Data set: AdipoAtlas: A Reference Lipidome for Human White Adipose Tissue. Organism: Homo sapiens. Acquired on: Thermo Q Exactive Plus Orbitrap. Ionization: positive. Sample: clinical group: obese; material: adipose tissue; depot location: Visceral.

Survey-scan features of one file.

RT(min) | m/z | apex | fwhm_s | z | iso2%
0.03 | 158.027 | 1.3e7 | 3 | 1 | -
0.04 | 176.983 | 3.0e6 | 20 | - | -
0.05 | 259.147 | 6.9e6 | 2 | 1 | 4
0.05 | 163.098 | 2.8e6 | 7 | 1 | -
0.06 | 236.071 | 5.6e6 | 3 | 1 | 4
0.07 | 157.975 | 1.7e7 | 3 | - | -
0.09 | 158.972 | 3.9e6 | 26 | - | -
0.15 | 157.975 | 2.1e7 | 5 | - | -
0.19 | 199.001 | 3.8e7 | 11 | - | -
0.19 | 181.028 | 3.2e6 | 7 | - | -
0.20 | 159.970 | 8.9e6 | 12 | - | -
0.23 | 157.975 | 1.8e7 | 4 | - | -
0.25 | 157.975 | 2.2e7 | 9 | - | -
0.25 | 159.970 | 8.4e6 | 7 | 1 | -
0.25 | 158.012 | 5.9e6 | 26 | - | -
0.26 | 181.028 | 3.9e6 | 6 | - | -
0.26 | 199.039 | 3.2e6 | 3 | - | -
0.31 | 200.004 | 2.9e6 | 25 | - | -
0.32 | 199.999 | 4.9e6 | 25 | - | -
0.37 | 200.996 | 1.7e7 | 26 | 1 | 14
0.37 | 181.028 | 4.3e6 | 10 | 1 | -
0.37 | 199.039 | 3.3e6 | 11 | 1 | -
0.41 | 159.970 | 7.9e6 | 14 | - | -
0.50 | 229.010 | 7.6e6 | 6 | 1 | 9
0.50 | 276.080 | 6.8e6 | 5 | 1 | 4
0.59 | 415.357 | 4.9e6 | 11 | 1 | -
0.60 | 446.399 | 3.3e8 | 8 | 1 | 5
0.60 | 429.373 | 3.1e8 | 9 | 1 | 4
0.60 | 444.384 | 5.9e6 | 9 | 1 | 37
0.60 | 431.352 | 4.5e6 | 9 | 1 | -
0.60 | 428.389 | 4.4e6 | 9 | 1 | -
0.60 | 440.353 | 4.2e6 | 4 | 1 | -
0.61 | 419.352 | 1.0e7 | 4 | 1 | -
0.62 | 462.394 | 9.7e6 | 9 | 1 | -
0.62 | 234.185 | 9.6e6 | 10 | 1 | -
0.62 | 401.342 | 6.7e6 | 8 | 1 | -
0.63 | 445.368 | 1.4e7 | 10 | 1 | -
0.63 | 427.357 | 8.4e6 | 9 | - | -
0.63 | 391.284 | 7.5e6 | 8 | 1 | -
0.63 | 593.414 | 3.7e6 | 8 | - | -
0.63 | 568.428 | 3.5e6 | 9 | - | -
0.63 | 632.634 | 3.4e6 | 7 | - | -
0.63 | 393.275 | 3.3e6 | 8 | - | -
0.63 | 530.457 | 3.3e6 | 10 | - | -
0.63 | 440.410 | 2.8e6 | 9 | - | -
0.63 | 279.159 | 1.1e8 | 8 | - | -
0.63 | 382.368 | 1.0e8 | 8 | 1 | 3
0.63 | 428.410 | 3.6e7 | 8 | 1 | 4
0.63 | 444.405 | 3.2e7 | 9 | 1 | -
0.63 | 484.473 | 2.3e7 | 9 | 1 | 8
0.63 | 328.187 | 2.0e7 | 8 | 1 | -
0.63 | 610.541 | 1.9e7 | 8 | 1 | -
0.63 | 482.457 | 1.7e7 | 8 | 1 | -
0.63 | 420.332 | 1.4e7 | 9 | 1 | -
0.63 | 663.454 | 1.2e7 | 9 | 1 | -
0.63 | 546.354 | 1.2e7 | 9 | 1 | -
0.63 | 638.572 | 1.1e7 | 8 | 1 | 12
0.63 | 474.297 | 9.3e6 | 8 | 1 | -
0.63 | 636.557 | 9.1e6 | 8 | 1 | -
0.63 | 538.520 | 7.8e6 | 8 | 1 | -
0.63 | 901.805 | 6.1e6 | 7 | - | -
0.63 | 680.480 | 5.8e6 | 8 | 1 | -
0.63 | 452.322 | 5.7e6 | 9 | - | -
0.63 | 648.629 | 5.3e6 | 8 | 1 | -
0.63 | 518.323 | 5.2e6 | 8 | 1 | -
0.63 | 407.291 | 4.8e6 | 8 | - | -
0.63 | 608.525 | 4.8e6 | 8 | 1 | -
0.63 | 433.331 | 4.7e6 | 8 | 1 | -
0.63 | 565.405 | 4.3e6 | 8 | 1 | -
0.63 | 329.005 | 4.3e6 | 8 | - | -
0.63 | 289.274 | 4.3e6 | 8 | - | -
0.63 | 582.510 | 4.2e6 | 7 | 1 | -
0.63 | 342.203 | 4.1e6 | 8 | - | -
0.63 | 606.619 | 4.1e6 | 7 | - | -
0.63 | 818.723 | 3.7e6 | 7 | 1 | -
0.63 | 646.613 | 3.5e6 | 8 | - | -
0.63 | 250.119 | 3.5e6 | 8 | - | -
0.63 | 463.378 | 3.3e6 | 9 | 1 | -
0.63 | 319.284 | 3.3e6 | 9 | - | -
0.63 | 460.281 | 3.3e6 | 7 | - | -
0.63 | 313.274 | 3.2e6 | 7 | - | -
0.63 | 634.541 | 3.0e6 | 8 | 1 | -
0.63 | 603.535 | 2.8e6 | 6 | 1 | -
0.63 | 570.444 | 2.8e6 | 8 | 1 | -
0.63 | 349.249 | 2.7e6 | 8 | - | -
0.63 | 844.739 | 2.7e6 | 7 | - | -
0.64 | 612.557 | 1.9e7 | 8 | 1 | 9
0.64 | 165.048 | 1.2e7 | 7 | - | -
0.64 | 446.275 | 9.9e6 | 9 | - | -
0.64 | 584.525 | 9.6e6 | 7 | 1 | -
0.64 | 464.446 | 8.1e6 | 8 | - | -
0.64 | 641.582 | 7.9e6 | 8 | 1 | -
0.64 | 903.821 | 7.5e6 | 7 | - | -
0.64 | 577.519 | 7.1e6 | 9 | 1 | -
0.64 | 447.384 | 6.6e6 | 7 | 1 | -
0.64 | 575.504 | 4.5e6 | 8 | 1 | -
0.64 | 549.488 | 3.8e6 | 9 | 1 | -
0.64 | 339.289 | 3.6e6 | 6 | - | -
0.64 | 792.708 | 3.5e6 | 7 | 1 | -
0.64 | 556.494 | 3.4e6 | 7 | - | -
0.64 | 403.233 | 2.8e6 | 9 | - | -
0.65 | 876.802 | 3.0e7 | 6 | 1 | -
0.65 | 874.786 | 2.7e7 | 7 | - | -
0.65 | 848.771 | 2.0e7 | 7 | 1 | -
0.65 | 556.530 | 1.2e7 | 7 | 1 | -
0.65 | 850.787 | 1.1e7 | 6 | 1 | -
0.65 | 846.755 | 1.0e7 | 7 | 1 | -
0.65 | 820.739 | 1.0e7 | 6 | 1 | -
0.65 | 872.770 | 8.7e6 | 7 | 1 | -
0.65 | 568.530 | 6.6e6 | 8 | 1 | -
0.65 | 823.758 | 6.1e6 | 6 | 1 | -
0.65 | 314.171 | 5.6e6 | 8 | - | -
0.65 | 550.520 | 4.8e6 | 8 | 1 | -
0.65 | 794.724 | 4.6e6 | 7 | 1 | -
0.65 | 181.029 | 4.3e6 | 6 | - | -
0.65 | 221.117 | 3.9e6 | 8 | - | -
0.66 | 205.086 | 3.2e7 | 8 | 1 | -
0.66 | 280.163 | 1.7e7 | 8 | 1 | -
0.66 | 385.347 | 7.2e6 | 7 | - | -
0.66 | 233.175 | 4.7e6 | 7 | - | -
0.66 | 327.008 | 4.4e6 | 8 | - | -
0.66 | 336.326 | 4.1e6 | 9 | 1 | -
0.66 | 306.300 | 4.0e6 | 8 | - | -
0.66 | 578.587 | 3.8e6 | 8 | 1 | -
0.66 | 275.258 | 3.2e6 | 8 | - | -
0.66 | 239.128 | 2.9e6 | 8 | - | -
0.67 | 294.207 | 1.6e7 | 8 | 1 | -
0.67 | 309.206 | 7.9e6 | 8 | 1 | -
0.67 | 165.091 | 7.0e6 | 10 | - | -
0.67 | 352.321 | 3.5e6 | 9 | - | -
0.68 | 338.342 | 8.8e7 | 8 | 1 | -
0.68 | 430.381 | 7.1e7 | 6 | 1 | 5
0.68 | 415.212 | 6.2e7 | 7 | 1 | 4
0.68 | 432.238 | 5.6e7 | 8 | - | -
0.68 | 902.818 | 1.2e7 | 7 | - | -
0.68 | 312.160 | 7.6e6 | 8 | 1 | -
0.68 | 247.227 | 5.7e6 | 8 | - | -
0.68 | 183.102 | 4.1e6 | 7 | - | -
0.68 | 520.509 | 3.6e6 | 8 | - | -
0.68 | 284.295 | 3.5e6 | 8 | - | -
0.68 | 333.300 | 3.2e6 | 8 | - | -
0.68 | 904.832 | 3.2e6 | 6 | 1 | -
0.68 | 343.154 | 3.1e6 | 7 | - | -
0.68 | 465.450 | 2.8e6 | 8 | - | -
0.69 | 875.789 | 1.6e7 | 7 | - | -
0.69 | 822.755 | 9.6e6 | 6 | - | -
0.69 | 900.802 | 8.3e6 | 7 | - | -
0.69 | 860.604 | 8.0e6 | 8 | 1 | 18
0.69 | 163.075 | 5.6e6 | 7 | - | -
0.69 | 150.027 | 4.5e6 | 7 | - | -
0.69 | 599.390 | 4.2e6 | 7 | 1 | -
0.69 | 898.786 | 4.2e6 | 7 | 1 | -
0.69 | 446.376 | 3.8e6 | 7 | - | -
0.69 | 532.339 | 3.6e6 | 8 | - | -
0.69 | 235.190 | 3.1e6 | 5 | - | -
0.69 | 806.562 | 3.0e6 | 7 | 1 | -
0.69 | 227.201 | 2.8e6 | 8 | - | -
0.69 | 674.463 | 2.8e6 | 8 | 1 | -
0.69 | 239.085 | 2.7e6 | 8 | - | -
0.69 | 267.172 | 3.9e7 | 9 | 1 | -
0.69 | 294.228 | 3.9e7 | 8 | 1 | -
0.69 | 228.196 | 2.9e7 | 11 | 1 | -
0.69 | 286.144 | 2.6e7 | 7 | 1 | -
0.69 | 301.141 | 7.6e6 | 6 | 1 | -
0.69 | 394.317 | 6.9e6 | 8 | 1 | -
0.69 | 299.121 | 6.6e6 | 8 | - | -
0.69 | 251.185 | 6.4e6 | 9 | - | -
0.69 | 418.244 | 4.9e6 | 8 | 1 | -
0.69 | 308.280 | 4.6e6 | 8 | - | -
0.69 | 460.269 | 4.5e6 | 9 | 1 | -
0.69 | 214.180 | 4.3e6 | 12 | - | -
0.69 | 378.322 | 4.3e6 | 8 | 1 | -
0.69 | 227.164 | 3.7e6 | 10 | - | -
0.69 | 437.194 | 3.2e6 | 6 | - | -
0.69 | 271.063 | 2.9e6 | 8 | - | -
0.70 | 205.080 | 9.6e7 | 9 | 1 | 6
0.70 | 277.201 | 3.4e7 | 8 | 1 | -
0.70 | 171.138 | 2.4e7 | 8 | 1 | -
0.70 | 433.242 | 1.4e7 | 8 | - | -
0.70 | 211.110 | 8.6e6 | 9 | - | -
0.70 | 198.185 | 8.4e6 | 73 | 1 | -
0.70 | 438.343 | 7.8e6 | 9 | 1 | -
0.70 | 350.327 | 6.9e6 | 8 | - | -
0.70 | 336.311 | 5.3e6 | 8 | 1 | -
0.70 | 450.379 | 4.9e6 | 8 | 1 | -
0.70 | 350.290 | 4.6e6 | 8 | - | -
0.70 | 164.040 | 3.1e6 | 9 | - | -
0.70 | 211.169 | 3.0e6 | 8 | - | -
0.70 | 211.133 | 3.0e6 | 6 | - | -
0.70 | 466.374 | 2.7e6 | 8 | - | -
0.71 | 299.183 | 9.3e6 | 6 | 1 | -
0.71 | 394.353 | 8.0e6 | 9 | 1 | -
0.71 | 223.118 | 3.9e6 | 10 | - | -
0.71 | 485.359 | 3.8e6 | 7 | 1 | -
0.71 | 346.223 | 3.5e6 | 13 | - | -
0.71 | 310.311 | 3.3e6 | 8 | - | -
0.71 | 366.322 | 3.0e6 | 8 | - | -
0.72 | 235.181 | 1.2e8 | 8 | 1 | -
0.72 | 207.159 | 9.7e7 | 8 | 1 | -
0.72 | 316.212 | 3.2e7 | 10 | 1 | -
0.72 | 224.186 | 3.1e7 | 8 | 1 | -
0.72 | 229.141 | 9.1e6 | 7 | - | -
0.72 | 219.095 | 3.2e6 | 9 | - | -
0.72 | 291.253 | 2.8e6 | 8 | - | -
0.73 | 275.212 | 1.3e7 | 10 | 1 | -
0.73 | 380.337 | 7.2e6 | 9 | 1 | -
0.73 | 458.348 | 3.0e6 | 8 | - | -
0.73 | 249.206 | 3.0e6 | 9 | - | -
0.73 | 414.322 | 2.9e6 | 8 | - | -
0.74 | 179.064 | 4.8e6 | 8 | - | -
0.76 | 438.379 | 8.4e6 | 9 | 1 | -
0.76 | 424.363 | 7.8e6 | 9 | 1 | -
0.76 | 482.369 | 6.4e6 | 10 | 1 | -
0.76 | 410.348 | 3.7e6 | 9 | - | -
0.76 | 396.332 | 2.7e6 | 10 | 1 | -
0.77 | 173.107 | 1.2e7 | 5 | 1 | -
0.77 | 502.374 | 3.7e6 | 9 | 1 | -
0.78 | 298.274 | 1.1e7 | 6 | 1 | -
0.78 | 482.405 | 1.1e7 | 5 | 1 | -
0.78 | 312.202 | 6.7e6 | 10 | 1 | -
0.78 | 172.072 | 6.2e6 | 5 | - | -
0.78 | 193.144 | 3.9e6 | 11 | - | -
0.78 | 216.196 | 3.3e6 | 6 | - | -
0.78 | 496.421 | 2.7e6 | 5 | 1 | -
0.79 | 312.290 | 2.3e7 | 5 | 1 | -
0.79 | 468.390 | 1.0e7 | 5 | 1 | -
0.79 | 526.395 | 7.8e6 | 5 | 1 | -
0.79 | 454.374 | 3.9e6 | 5 | 1 | -
0.79 | 547.281 | 3.8e6 | 5 | - | -
0.79 | 440.359 | 3.8e6 | 5 | 1 | -
0.79 | 330.300 | 3.7e6 | 5 | 1 | -
0.79 | 288.253 | 3.0e6 | 7 | 1 | -
0.79 | 554.427 | 2.8e6 | 5 | 1 | -
0.80 | 546.400 | 5.4e6 | 5 | 1 | -
0.82 | 526.432 | 9.9e6 | 5 | 1 | 6
0.82 | 512.416 | 9.5e6 | 5 | 1 | -
0.82 | 570.422 | 7.2e6 | 6 | 1 | -
0.82 | 498.400 | 4.9e6 | 5 | 1 | -
0.82 | 356.228 | 4.9e6 | 6 | 1 | -
0.82 | 159.124 | 4.1e6 | 7 | - | -
0.82 | 247.181 | 3.5e6 | 7 | - | -
0.82 | 644.510 | 1.9e7 | 5 | 1 | 9
0.82 | 173.079 | 1.2e7 | 9 | - | -
0.82 | 209.138 | 5.6e6 | 8 | - | -
0.82 | 484.385 | 3.8e6 | 6 | 1 | -
0.82 | 626.499 | 3.2e6 | 4 | 1 | -
0.83 | 151.097 | 4.1e7 | 9 | - | -
0.83 | 168.123 | 8.6e6 | 9 | 1 | -
0.83 | 243.183 | 3.3e6 | 10 | 2 | -
0.84 | 590.427 | 4.8e6 | 6 | 1 | -
0.86 | 542.427 | 3.2e6 | 7 | 1 | -
0.86 | 152.100 | 3.1e6 | 9 | - | -
0.87 | 195.123 | 1.2e8 | 10 | 1 | 1
0.87 | 212.149 | 8.0e6 | 9 | 1 | -
0.87 | 614.448 | 6.4e6 | 6 | 1 | -
0.87 | 570.458 | 6.1e6 | 6 | 1 | -
0.87 | 556.442 | 6.1e6 | 6 | 1 | 6
0.87 | 240.181 | 3.4e6 | 9 | 1 | -
0.87 | 528.411 | 3.0e6 | 6 | 1 | -
0.88 | 217.105 | 2.1e7 | 10 | 1 | -
0.88 | 634.453 | 3.6e6 | 6 | 1 | -
0.88 | 218.129 | 3.0e6 | 6 | 1 | -
0.89 | 600.468 | 4.1e6 | 8 | 1 | -
0.90 | 206.139 | 3.5e6 | 9 | 1 | -
0.91 | 372.223 | 6.7e6 | 7 | 1 | -
0.91 | 614.484 | 3.8e6 | 7 | - | -
0.92 | 658.474 | 5.0e6 | 8 | 1 | -
0.93 | 326.086 | 1.3e7 | 7 | 1 | 29
0.93 | 358.187 | 1.2e7 | 7 | - | -
0.93 | 288.290 | 8.2e6 | 25 | 1 | -
0.95 | 348.211 | 7.4e6 | 13 | 1 | -
0.95 | 644.495 | 3.3e6 | 7 | 1 | 6
0.95 | 658.510 | 2.7e6 | 7 | 1 | -
0.97 | 239.149 | 6.4e7 | 10 | 1 | 1
0.97 | 261.131 | 1.1e7 | 9 | 1 | -
0.97 | 702.500 | 4.1e6 | 8 | 1 | 11
0.98 | 256.176 | 2.8e7 | 10 | 1 | 1
0.98 | 279.232 | 3.9e6 | 12 | 1 | -
1.01 | 416.249 | 3.6e6 | 7 | 1 | -
1.03 | 167.092 | 9.8e6 | 16 | - | -
1.04 | 192.160 | 4.4e6 | 13 | - | -
1.05 | 746.526 | 3.7e6 | 7 | 1 | 10
1.06 | 759.588 | 5.0e6 | 8 | 1 | 10
1.06 | 446.304 | 3.1e6 | 12 | 2 | -
1.07 | 570.548 | 8.0e6 | 7 | 1 | 9
1.11 | 300.202 | 5.5e7 | 10 | 1 | 1
1.12 | 283.175 | 2.2e7 | 10 | 1 | -
1.12 | 223.097 | 4.2e6 | 7 | 1 | -
1.14 | 305.157 | 6.1e6 | 10 | 1 | -
1.14 | 246.207 | 3.4e6 | 12 | 1 | -
1.14 | 790.552 | 2.7e6 | 7 | 1 | 9
1.15 | 295.217 | 6.3e7 | 5 | 1 | 2
1.15 | 358.201 | 6.1e6 | 5 | 1 | -
1.19 | 202.180 | 7.1e7 | 8 | 1 | 1
1.19 | 806.563 | 1.2e7 | 9 | 1 | 13
1.19 | 428.249 | 4.7e6 | 20 | 1 | -
1.19 | 468.317 | 3.9e6 | 12 | 2 | -
1.19 | 384.223 | 3.0e6 | 21 | - | -
1.20 | 540.426 | 2.9e6 | 4 | 1 | 5
1.21 | 311.185 | 5.2e6 | 4 | 1 | -
1.24 | 273.084 | 5.7e6 | 6 | 1 | -
1.24 | 167.107 | 4.4e6 | 15 | 1 | -
1.24 | 159.028 | 2.8e6 | 10 | - | -
1.27 | 269.088 | 6.3e6 | 8 | 1 | -
1.27 | 349.184 | 2.7e6 | 11 | 1 | -
1.27 | 344.228 | 4.7e7 | 11 | 1 | 1
1.28 | 327.202 | 5.3e6 | 11 | 1 | -
1.31 | 380.229 | 3.5e6 | 4 | 1 | -
1.32 | 244.191 | 2.7e7 | 5 | 1 | 1
1.32 | 226.180 | 2.0e7 | 5 | 1 | -
1.32 | 175.985 | 3.5e6 | 83 | - | -
1.32 | 490.330 | 3.4e6 | 16 | 2 | -
1.34 | 472.276 | 5.5e6 | 22 | 1 | 5
1.37 | 448.320 | 2.9e6 | 12 | - | -
1.41 | 247.154 | 7.8e6 | 5 | 1 | -
1.41 | 229.144 | 4.3e6 | 5 | 1 | -
1.48 | 388.254 | 3.4e7 | 12 | 1 | 2
1.56 | 163.098 | 3.1e6 | 2 | - | -
1.60 | 516.302 | 6.9e6 | 20 | 1 | -
1.66 | 432.281 | 2.8e7 | 11 | 1 | 3
1.71 | 152.057 | 4.7e6 | 13 | 1 | -
1.72 | 296.171 | 2.7e6 | 7 | 1 | -
1.80 | 295.217 | 2.3e7 | 7 | 1 | 2
1.84 | 560.328 | 8.5e6 | 20 | 1 | -
1.88 | 409.332 | 5.0e7 | 6 | 1 | 3
1.90 | 476.307 | 2.0e7 | 12 | 1 | 4
1.96 | 198.186 | 5.4e6 | 12 | - | -
2.04 | 157.975 | 1.4e7 | 119 | - | -
2.05 | 300.290 | 2.3e8 | 10 | 1 | 2
2.05 | 158.013 | 4.1e6 | 36 | 1 | -
2.06 | 282.279 | 4.9e7 | 10 | 1 | 2
2.06 | 298.274 | 3.8e6 | 11 | 1 | 29
2.06 | 203.184 | 3.2e6 | 4 | - | -
2.08 | 158.027 | 3.1e6 | 73 | - | -
2.11 | 202.180 | 5.1e7 | 7 | - | -
2.12 | 286.274 | 9.7e7 | 10 | 1 | -
2.12 | 200.997 | 9.4e6 | 8 | - | -
2.13 | 268.264 | 2.5e7 | 9 | 1 | 2
2.13 | 248.222 | 1.2e7 | 16 | 1 | 1
2.13 | 604.354 | 8.1e6 | 17 | 1 | -
2.13 | 274.274 | 6.5e6 | 7 | 1 | -
2.14 | 203.184 | 5.9e6 | 8 | 1 | -
2.20 | 520.333 | 1.8e7 | 11 | 1 | 4
2.30 | 200.997 | 9.4e6 | 29 | - | -
2.42 | 218.212 | 2.9e6 | 6 | 1 | -
2.45 | 333.207 | 3.1e6 | 11 | 2 | -
2.48 | 564.360 | 3.1e7 | 5 | 1 | 5
2.48 | 648.381 | 1.1e7 | 8 | 1 | 7
2.55 | 154.098 | 3.0e6 | 24 | 1 | -
2.65 | 246.207 | 7.9e6 | 5 | 1 | -
2.65 | 408.296 | 3.2e6 | 5 | 1 | 2
2.67 | 188.092 | 7.8e6 | 5 | 1 | -
2.68 | 151.098 | 3.0e6 | 30 | - | -
2.70 | 608.386 | 1.9e7 | 6 | 1 | 6
2.70 | 346.707 | 4.7e6 | 7 | 2 | -
2.71 | 355.220 | 1.4e7 | 6 | 2 | -
2.72 | 264.232 | 2.7e6 | 4 | 1 | -
2.74 | 692.407 | 7.0e6 | 7 | - | -
2.74 | 153.114 | 2.7e6 | 28 | - | -
2.74 | 272.186 | 3.1e7 | 4 | 1 | 1
2.75 | 163.098 | 2.8e6 | 18 | - | -
2.76 | 288.290 | 1.6e8 | 6 | 1 | 1
2.76 | 248.222 | 1.2e8 | 4 | 1 | 1
2.76 | 406.203 | 4.3e6 | 4 | 1 | -
2.78 | 278.212 | 2.1e7 | 4 | 1 | 1
2.78 | 414.337 | 3.2e6 | 4 | 1 | 6
2.84 | 198.186 | 5.5e6 | 39 | - | -
2.93 | 157.975 | 1.3e7 | 12 | - | -
2.95 | 198.186 | 5.7e6 | 27 | - | -
2.98 | 212.118 | 2.1e7 | 5 | 1 | 1
2.98 | 200.997 | 1.1e7 | 12 | - | -
3.00 | 200.997 | 1.0e7 | 4 | - | -
3.04 | 325.171 | 3.2e7 | 5 | 1 | 2
3.07 | 157.975 | 1.4e7 | 8 | - | -
3.12 | 200.997 | 1.2e7 | 6 | - | -
3.16 | 157.975 | 1.4e7 | 5 | - | -
3.19 | 157.975 | 1.4e7 | 3 | - | -
3.22 | 151.098 | 3.0e6 | 2 | 1 | -
3.22 | 153.114 | 2.9e6 | 5 | 1 | -
3.30 | 377.233 | 5.8e6 | 21 | 2 | -
3.30 | 221.170 | 3.3e6 | 6 | 2 | -
3.34 | 264.196 | 5.5e6 | 7 | 1 | -
3.50 | 200.997 | 1.4e7 | 22 | - | -
3.53 | 214.090 | 5.7e7 | 62 | - | -
3.57 | 199.039 | 3.9e6 | 15 | - | -
3.63 | 341.255 | 6.5e6 | 10 | 1 | 1
3.63 | 200.997 | 1.4e7 | 18 | - | -
3.66 | 157.975 | 1.7e7 | 14 | - | -
3.74 | 335.223 | 2.9e6 | 10 | 2 | -
3.76 | 198.186 | 6.0e6 | 31 | - | -
3.76 | 326.379 | 2.1e7 | 5 | 1 | 2
3.80 | 199.039 | 4.6e6 | 13 | - | -
3.82 | 157.975 | 1.8e7 | 15 | - | -
3.83 | 175.985 | 5.0e6 | 66 | - | -
3.85 | 199.001 | 3.8e7 | 77 | - | -
3.85 | 181.029 | 7.9e6 | 18 | 1 | -
3.85 | 199.039 | 5.1e6 | 4 | - | -
3.85 | 199.999 | 3.7e6 | 71 | - | -
3.85 | 165.051 | 2.7e6 | 39 | - | -
3.88 | 158.013 | 8.3e6 | 44 | - | -
